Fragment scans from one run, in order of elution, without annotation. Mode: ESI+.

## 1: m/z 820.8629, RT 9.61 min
87.078:10 99.119:13 101.130:7 115.120:4 117.135:15 157.183:19 166.195:5 175.200:7 233.262:6 262.297:5 291.322:7 316.362:5 337.231:7 338.232:5 353.366:5 661.681:5 669.751:4 698.851:4 752.621:6 754.006:4 764.484:23 764.819:27 765.149:16 765.480:14 797.860:10 798.357:14 800.345:6 809.783:5 816.402:8 816.866:11 816.927:6 817.282:4 817.838:5 818.386:37 818.889:30 820.863:100

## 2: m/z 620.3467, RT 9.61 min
81.062:57 99.118:53 108.127:30 117.133:89 157.175:35 175.200:55 186.196:47 197.189:33 215.228:43 228.904:38 244.256:45 247.923:88 248.258:61 267.276:36 267.941:31 273.296:26 302.318:32 305.992:31 313.313:32 331.336:25 342.355:28 351.359:34 380.389:74 389.399:53 409.420:57 438.454:86 447.461:58 448.469:32 467.485:100 496.521:59 497.016:32 505.529:54 506.527:24 563.587:43 564.595:28 617.754:25

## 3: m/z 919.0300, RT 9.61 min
87.077:47 99.118:31 101.135:43 115.119:49 117.135:100 157.162:21 157.182:29 175.198:54 186.192:23 215.227:33 233.262:43 244.259:52 273.290:100 291.328:21 302.320:58 302.822:18 313.315:22 331.353:44 360.385:19 389.400:52 389.919:23 447.459:45 448.467:19 505.524:34 563.589:48 621.657:74 679.721:50 680.722:29 737.784:61 738.784:23 795.845:43 796.851:30 853.905:43 854.922:26 916.972:52 917.476:58

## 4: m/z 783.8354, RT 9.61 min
101.108:10 115.120:10 117.134:13 213.198:7 271.251:6 285.966:7 325.344:8 341.323:8 344.703:6 383.407:9 409.417:6 443.443:6 445.398:16 467.484:12 486.436:6 503.527:7 621.651:6 739.785:7 775.859:6 779.831:6 780.889:6 781.504:7 781.836:33 781.905:6 782.181:23 783.831:100

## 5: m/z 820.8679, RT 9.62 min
87.075:14 99.118:11 101.131:6 108.125:6 115.118:5 117.137:12 157.180:12 175.197:13 176.203:4 177.184:7 190.165:4 206.217:7 233.264:13 235.251:7 264.282:5 273.305:4 291.328:4 337.228:8 545.567:4 737.777:4 764.486:11 764.809:27 765.141:8 765.485:8 776.823:4 797.851:11 816.391:5 816.877:14 816.988:4 817.364:5 817.890:7 818.322:4 818.390:28 818.548:4 818.887:36 820.869:100

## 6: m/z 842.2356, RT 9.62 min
99.119:6 117.136:4 175.197:7 302.319:4 337.233:5 389.397:4 438.449:5 447.470:6 467.484:5 467.990:4 505.529:3 526.053:3 554.578:6 679.707:6 739.797:4 777.824:4 783.502:5 783.827:7 784.166:8 784.506:5 784.839:3 795.849:3 839.930:5 840.250:22 840.385:5 840.532:4 840.584:17 842.238:100

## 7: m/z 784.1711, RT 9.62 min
87.077:21 99.117:10 117.135:27 157.174:10 175.200:8 197.188:7 215.231:6 229.225:9 305.996:7 315.326:5 332.358:7 344.358:7 403.100:8 438.471:9 445.407:10 468.490:6 499.521:6 526.050:10 563.599:9 621.659:9 679.718:10 780.825:16 781.502:19 781.848:36 782.184:37 782.518:30 784.170:100

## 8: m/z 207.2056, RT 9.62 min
83.091:3 84.077:7 124.134:19 125.116:3 125.137:1 126.991:1 148.143:30 149.154:1 160.050:1 165.112:2 165.177:47 166.160:32 207.203:100

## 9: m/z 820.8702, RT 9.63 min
81.060:4 87.075:5 99.119:11 101.130:5 117.135:18 157.181:11 175.198:13 206.214:4 215.245:5 233.257:7 234.268:7 235.246:10 264.283:5 264.794:6 291.320:4 337.242:6 364.374:4 365.265:5 371.375:3 444.482:3 539.582:4 764.480:19 764.820:25 765.152:22 765.485:9 765.815:5 768.821:6 797.861:5 798.862:4 816.386:5 816.879:8 817.377:4 817.907:9 818.390:26 818.890:33 820.865:100

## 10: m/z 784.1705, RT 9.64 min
81.063:7 87.077:29 115.122:10 117.135:8 175.199:8 203.205:6 229.231:9 233.264:14 251.287:6 344.698:7 438.456:6 460.835:8 467.483:9 505.532:9 621.650:6 621.666:8 737.780:12 759.330:6 765.165:7 776.833:9 780.549:10 780.842:7 781.509:21 781.829:26 781.892:19 782.069:6 782.180:37 782.518:19 784.170:100

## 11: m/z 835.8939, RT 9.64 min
99.116:24 115.123:12 117.133:30 157.182:18 175.201:10 215.229:9 233.264:17 325.667:10 337.234:12 344.700:12 364.048:10 371.378:9 380.389:12 383.737:10 409.414:11 438.952:10 447.457:15 467.486:19 487.510:9 496.519:10 505.517:11 525.554:17 554.582:21 583.609:19 612.648:12 679.719:10 737.758:13 737.797:11 783.145:9 783.493:16 784.170:12 784.847:10 795.857:14 833.424:14 833.918:25 835.891:100

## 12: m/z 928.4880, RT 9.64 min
81.064:21 87.078:47 99.118:28 101.134:24 115.117:19 117.136:43 157.181:23 175.200:23 186.193:22 233.263:26 244.261:20 273.294:20 313.314:19 389.400:32 447.464:66 487.515:26 505.525:44 506.531:17 563.586:46 621.658:80 622.657:30 679.721:100 680.722:33 737.780:76 738.788:44 739.790:21 793.826:23 795.850:61 796.850:31 853.914:41 854.909:26 907.953:24 908.466:47 911.970:50 912.984:39 926.002:34

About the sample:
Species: Homo sapiens
Instrument: maXis
Run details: material: feces
Dataset: Danone fermentation study
